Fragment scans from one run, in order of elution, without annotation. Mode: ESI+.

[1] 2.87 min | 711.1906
S (over 30%): 127.0368 / 139.0376 / 163.0462 / 167.0336 / 185.0798 / 247.0564 / 271.0566 / 274.0770 / 283.0548 / 289.0682 / 291.0869 / 329.1340 / 409.0922 / 420.1076 / 421.1166 / 422.1214 / 423.6847 / 427.0954 / 447.1840 / 502.6959 / 579.1451 / 580.1525 / 711.1895
M (5 to 30%): 165.0574 / 239.0405 / 275.0593 / 413.1563 / 588.2075

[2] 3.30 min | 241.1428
S (over 30%): 99.0444 / 105.0681 / 115.0753 / 121.1015 / 123.0794 / 125.0943 / 141.0893 / 143.1053 / 149.0975 / 151.0782 / 163.0696 / 163.1102 / 165.0909 / 177.1278 / 179.1071 / 181.0482 / 183.1015 / 205.1208 / 207.1017 / 207.1358 / 223.0950 / 223.1317 / 224.1348 / 225.1095 / 225.1475 / 241.1397
M (5 to 30%): 101.0590 / 179.1391

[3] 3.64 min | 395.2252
S (over 30%): 89.0593 / 133.0860 / 144.0777 / 155.0974 / 166.0909 / 177.1132 / 188.1034 / 205.1311 / 210.1157 / 254.1415 / 262.1551
M (5 to 30%): 80.0538 / 113.0582 / 145.1040 / 147.0776 / 167.0695 / 178.1120 / 190.1200 / 206.1345 / 211.0987 / 221.1418 / 232.1265 / 263.1682 / 362.7341 / 377.1852 / 384.2341 / 393.1917 / 393.2402

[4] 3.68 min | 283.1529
S (over 30%): 283.1513
M (5 to 30%): 81.0727 / 99.0433 / 109.0975 / 111.0463 / 121.0260 / 123.0441 / 137.0618 / 147.1167 / 151.1063 / 161.0978 / 165.0918 / 165.1247 / 179.1044 / 183.1016 / 183.1553 / 205.1242 / 219.1364 / 221.1604 / 223.1325 / 231.1388 / 247.1325 / 253.0841 / 265.1436 / 265.1811 / 267.1241 / 267.1853 / 281.1720

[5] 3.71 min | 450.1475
S (over 30%): 89.0347 / 133.0491 / 177.0634
M (5 to 30%): 87.0189 / 102.0387 / 111.0408 / 117.0585 / 124.0464 / 131.0334 / 134.0534 / 146.0516 / 155.0549 / 168.0587 / 199.0690 / 221.0766 / 243.0823 / 265.0891 / 267.0815
W (up to 5%): 80.0317 / 90.0394 / 175.0490 / 178.0668 / 222.0777 / 239.0817 / 266.0786 / 283.0931 / 327.1096 / 406.1374

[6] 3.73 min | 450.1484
S (over 30%): 89.0346 / 133.0489 / 177.0632
M (5 to 30%): 80.0324 / 87.0190 / 102.0382 / 124.0455 / 146.0523 / 155.0561 / 168.0603 / 178.0673 / 199.0695 / 221.0764 / 243.0837 / 265.0894 / 267.0802 / 450.1437
W (up to 5%): 90.0377 / 131.0337 / 134.0531 / 175.0464 / 219.0616 / 239.0820 / 309.1050

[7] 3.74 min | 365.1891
S (over 30%): 183.0980
M (5 to 30%): 156.0942 / 184.1019
W (up to 5%): 157.0975 / 349.1047

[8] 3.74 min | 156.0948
S (over 30%): 91.0304 / 99.0158 / 109.0707 / 139.0731 / 156.0939
M (5 to 30%): 81.0483 / 83.0613 / 86.0480 / 94.0496 / 95.0568 / 98.0054 / 110.0738 / 111.0069 / 111.0718 / 115.0410 / 115.0794 / 116.9464 / 119.0519 / 123.0031 / 125.1042 / 127.0751 / 128.0743 / 128.1035 / 129.0366 / 129.0547 / 137.0560 / 139.0344 / 153.0275

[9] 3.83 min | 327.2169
S (over 30%): 81.0698 / 95.0483 / 99.0460 / 125.0963 / 127.0779 / 127.1123 / 133.0981 / 137.0975 / 141.0919 / 143.1065 / 147.1151 / 151.1113 / 153.0913 / 167.1072 / 167.1417 / 177.0538 / 185.1334 / 209.1222 / 209.1528 / 273.1864 / 275.2003 / 281.1148 / 291.1967 / 292.1685 / 307.1906 / 309.1716 / 309.2079 / 327.2131

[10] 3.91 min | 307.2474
S (over 30%): 107.0479 / 145.1219 / 155.1087 / 177.0882 / 187.1055 / 235.1953 / 273.1848 / 291.1595 / 291.1965 / 307.2454
M (5 to 30%): 95.0843 / 97.0626 / 99.0409 / 125.0957 / 135.0783 / 146.1251 / 163.1071 / 165.0763 / 171.1146 / 173.0974 / 191.1079 / 214.1809 / 215.0874 / 216.1455 / 220.0664 / 223.1326 / 289.1893 / 291.2501

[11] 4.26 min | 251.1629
S (over 30%): 251.1614
M (5 to 30%): 83.0248 / 99.0792 / 107.0851 / 117.0867 / 119.0890 / 123.0773 / 125.0986 / 143.0947 / 158.9929 / 163.1154 / 167.0696 / 167.1044 / 177.0989 / 181.0995 / 187.1510 / 189.1636 / 195.0964 / 199.1100 / 205.1188 / 207.1385 / 210.1174 / 215.1908 / 219.0900 / 221.0336 / 222.0752 / 233.1496 / 235.1659

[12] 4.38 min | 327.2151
S (over 30%): 99.0808 / 105.0682 / 109.0644 / 123.0796 / 125.0993 / 127.1114 / 137.0550 / 149.0977 / 149.1317 / 155.1043 / 163.1154 / 167.1127 / 177.1245 / 185.1153 / 207.1224 / 213.0526 / 223.1308 / 239.0959 / 249.1863 / 275.2051 / 291.1558 / 291.1951 / 292.1966 / 293.1173 / 309.1708 / 309.2087 / 325.1953 / 327.2171

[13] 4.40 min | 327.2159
S (over 30%): 97.0650 / 147.1179 / 151.0771 / 153.0935 / 195.0971 / 223.1325 / 291.1971 / 309.2067 / 309.2389 / 325.1586 / 325.1997 / 327.2136
M (5 to 30%): 95.0876 / 100.0552 / 111.0794 / 123.0821 / 139.1084 / 149.0960 / 167.1082 / 177.0882 / 193.0801 / 207.1007 / 265.1848 / 292.1939 / 293.1785 / 293.2157 / 310.2089 / 311.1815

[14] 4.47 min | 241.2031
S (over 30%): 241.2031
M (5 to 30%): 83.0846 / 99.0792 / 111.0129 / 117.0544 / 123.1198 / 129.1090 / 131.0818 / 139.0763 / 147.0793 / 149.1340 / 151.1187 / 153.0950 / 156.1388 / 159.1158 / 160.0576 / 164.0843 / 168.1094 / 181.1325 / 185.0789 / 189.1281 / 194.1673 / 207.1385 / 213.1165 / 223.1306 / 224.1331 / 233.1086 / 237.1050

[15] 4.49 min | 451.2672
S (over 30%): 449.2534 / 451.2650
M (5 to 30%): 125.0615 / 133.0853 / 147.1155 / 149.0946 / 177.1158 / 189.1262 / 239.1573 / 251.1256 / 261.1486 / 267.1623 / 274.1758 / 275.1950 / 291.1525 / 293.1347 / 302.1171 / 309.1592 / 310.1767 / 395.2549 / 417.2264 / 417.2583 / 433.2109 / 433.2589 / 433.3132 / 434.2537 / 448.2865 / 449.2084

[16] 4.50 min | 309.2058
S (over 30%): 163.1103 / 205.1227 / 273.1814 / 291.1936 / 293.2120 / 307.1615 / 309.2032
M (5 to 30%): 101.0608 / 125.0953 / 127.1107 / 133.0993 / 137.0573 / 143.0890 / 147.1168 / 151.0934 / 175.1175 / 177.0565 / 182.1319 / 195.0881 / 195.1363 / 233.1495 / 248.1619 / 275.1597 / 275.1964 / 291.1575 / 291.2554 / 292.1949 / 293.1724

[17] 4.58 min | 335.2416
S (over 30%): 101.0598 / 145.1225 / 173.1162 / 333.1657
M (5 to 30%): 89.0610 / 102.0660 / 111.0783 / 121.0630 / 125.0981 / 136.1162 / 137.0591 / 145.0840 / 167.1055 / 181.1591 / 187.1455 / 193.1353 / 195.1220 / 223.1251 / 228.2284 / 229.2424 / 234.1295 / 245.1079 / 261.1950 / 298.2179 / 315.1728 / 319.1923 / 319.2328 / 333.1990

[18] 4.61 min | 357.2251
S (over 30%): 235.1355 / 357.2244
M (5 to 30%): 107.0894 / 109.0997 / 118.0827 / 123.0833 / 125.1001 / 127.0771 / 131.0795 / 133.0741 / 141.1276 / 146.0876 / 167.1192 / 181.0896 / 183.1448 / 184.1281 / 187.1102 / 203.0993 / 205.1311 / 209.1181 / 221.1607 / 230.1374 / 265.1945 / 277.8320 / 330.1447 / 339.1779 / 341.1960 / 355.1679

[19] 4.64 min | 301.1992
S (over 30%): 301.1983
M (5 to 30%): 93.0663 / 99.0443 / 99.0787 / 109.1009 / 111.0778 / 115.0736 / 119.0872 / 126.0929 / 128.1101 / 137.0600 / 163.1103 / 185.0383 / 187.1319 / 196.1057 / 204.0665 / 226.0628 / 238.1499 / 263.1425 / 265.1797 / 281.1755 / 282.2141 / 283.1574 / 284.1584 / 285.1992 / 287.2284 / 299.1868 / 299.2143

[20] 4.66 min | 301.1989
S (over 30%): 301.1992
M (5 to 30%): 107.0850 / 125.1021 / 133.1008 / 137.0642 / 138.1042 / 147.0792 / 159.0895 / 159.1156 / 161.1358 / 167.0207 / 185.1383 / 190.9587 / 191.0982 / 207.1375 / 210.1230 / 223.1102 / 227.0664 / 227.1642 / 237.1863 / 239.0557 / 239.1599 / 245.1651 / 246.1654 / 250.1553 / 265.1778 / 285.1753 / 297.7476

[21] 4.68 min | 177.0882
S (over 30%): 177.0905
M (5 to 30%): 101.0600 / 105.0723 / 119.0915 / 123.1126 / 133.0993 / 139.0170 / 150.9697 / 158.0042 / 161.0955 / 166.0587 / 168.0733

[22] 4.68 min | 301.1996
S (over 30%): 301.1960
M (5 to 30%): 95.0523 / 123.0795 / 131.0895 / 136.0699 / 138.0646 / 139.0803 / 141.0898 / 153.1305 / 157.0995 / 159.1133 / 165.0943 / 175.1488 / 185.0807 / 187.0831 / 202.1060 / 203.1135 / 209.1905 / 210.1030 / 210.1866 / 229.1281 / 236.0988 / 238.1851 / 239.1316 / 245.1497 / 253.1579 / 267.1969 / 283.1543

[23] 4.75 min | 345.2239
S (over 30%): 345.2230
M (5 to 30%): 89.0615 / 105.0090 / 108.0602 / 127.0792 / 137.0975 / 152.0805 / 153.1292 / 167.0705 / 184.1225 / 193.1260 / 208.1277 / 211.1330 / 225.1239 / 226.1420 / 250.1332 / 265.1862 / 268.1746 / 291.1952 / 293.2098 / 305.1861 / 309.2048 / 311.2214 / 327.2022 / 328.2048 / 328.2519 / 329.1823 / 343.2353

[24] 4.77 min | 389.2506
S (over 30%): 389.2502
M (5 to 30%): 155.1064
W (up to 5%): 111.0786 / 119.0850 / 125.0925 / 137.0619 / 163.0671 / 173.0975 / 175.1095 / 175.1445 / 186.0755 / 191.1086 / 217.0911 / 221.1192 / 223.1355 / 255.2434 / 281.1555 / 285.6939 / 309.2074 / 311.2208 / 315.2354 / 316.1644 / 326.2191 / 355.2304 / 370.2496 / 387.1715 / 387.2098 / 387.2842

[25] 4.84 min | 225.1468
S (over 30%): 209.1513 / 225.1492
M (5 to 30%): 96.0512 / 106.0753 / 107.0892 / 109.1031 / 125.0548 / 125.0948 / 127.0775 / 127.1130 / 131.0841 / 133.0993 / 136.0792 / 137.0960 / 145.1193 / 161.1308 / 165.1289 / 169.1266 / 171.0869 / 181.1218 / 185.0519 / 190.1274 / 191.1492 / 196.1754 / 202.1044 / 207.1072 / 207.1356 / 207.1797

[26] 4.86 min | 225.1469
S (over 30%): 85.0644 / 100.0852 / 109.1018 / 111.0800 / 120.0526 / 123.0827 / 131.0910 / 135.1186 / 139.0406 / 148.1157 / 150.1015 / 151.1115 / 167.1444 / 184.0629 / 193.0997 / 203.0627 / 207.1425 / 209.1536 / 214.0581 / 225.1467
M (5 to 30%): 86.0980 / 105.0685 / 149.0996 / 155.1065 / 164.0895 / 198.1828 / 203.1109 / 211.0553

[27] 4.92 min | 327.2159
S (over 30%): 95.0871 / 96.0883 / 109.0977 / 133.0650 / 135.0815 / 155.1080 / 157.0860 / 159.1180 / 169.1207 / 171.0131 / 178.0898 / 185.0295 / 187.1131 / 199.1017 / 207.1168 / 207.1415 / 249.1832 / 268.1946 / 273.1389 / 275.1964 / 285.2791 / 289.1748 / 291.1437 / 291.1953 / 293.2081 / 307.1947 / 308.1901 / 309.2035

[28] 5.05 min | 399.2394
S (over 30%): 109.0992 / 145.1041 / 209.1166 / 220.1713 / 227.1275 / 237.1507 / 299.1614 / 302.2833 / 382.2426 / 397.2242 / 397.2506 / 399.2446
M (5 to 30%): 95.0512 / 99.0448 / 125.0600 / 129.0909 / 139.1061 / 152.1101 / 153.1042 / 183.1378 / 189.0971 / 205.1271 / 217.1580 / 320.2944 / 361.2293 / 378.1596 / 379.2477 / 380.2481

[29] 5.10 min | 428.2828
S (over 30%): 330.3164 / 331.3190
M (5 to 30%): 141.0889 / 227.1258 / 238.2508 / 332.3200 / 413.2567 / 428.2837
W (up to 5%): 101.0601 / 105.0703 / 125.0946 / 151.1152 / 153.0901 / 186.2194 / 195.1010 / 221.1145 / 223.1297 / 239.2565 / 288.1593 / 330.1702 / 347.2336 / 359.2536 / 393.2636 / 395.2660 / 411.2267 / 426.2568 / 426.3138

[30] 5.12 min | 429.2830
S (over 30%): 330.3159 / 429.2845
M (5 to 30%): 227.1271 / 238.2520 / 331.3181 / 332.3214 / 411.2347 / 413.2560
W (up to 5%): 91.0535 / 93.0675 / 107.0882 / 109.1012 / 141.0935 / 143.1074 / 213.1077 / 221.1559 / 225.1552 / 243.1595 / 245.1417 / 271.1655 / 293.1314 / 393.2610 / 395.2195 / 396.2550 / 412.2481 / 426.3285 / 427.1846 / 427.2571

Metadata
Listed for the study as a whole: Homo sapiens, environmental samples
Instrument: maXis
Preparation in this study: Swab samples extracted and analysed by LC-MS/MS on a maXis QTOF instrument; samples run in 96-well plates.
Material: house floor surface
Dataset: Amazon skin and environmental samples
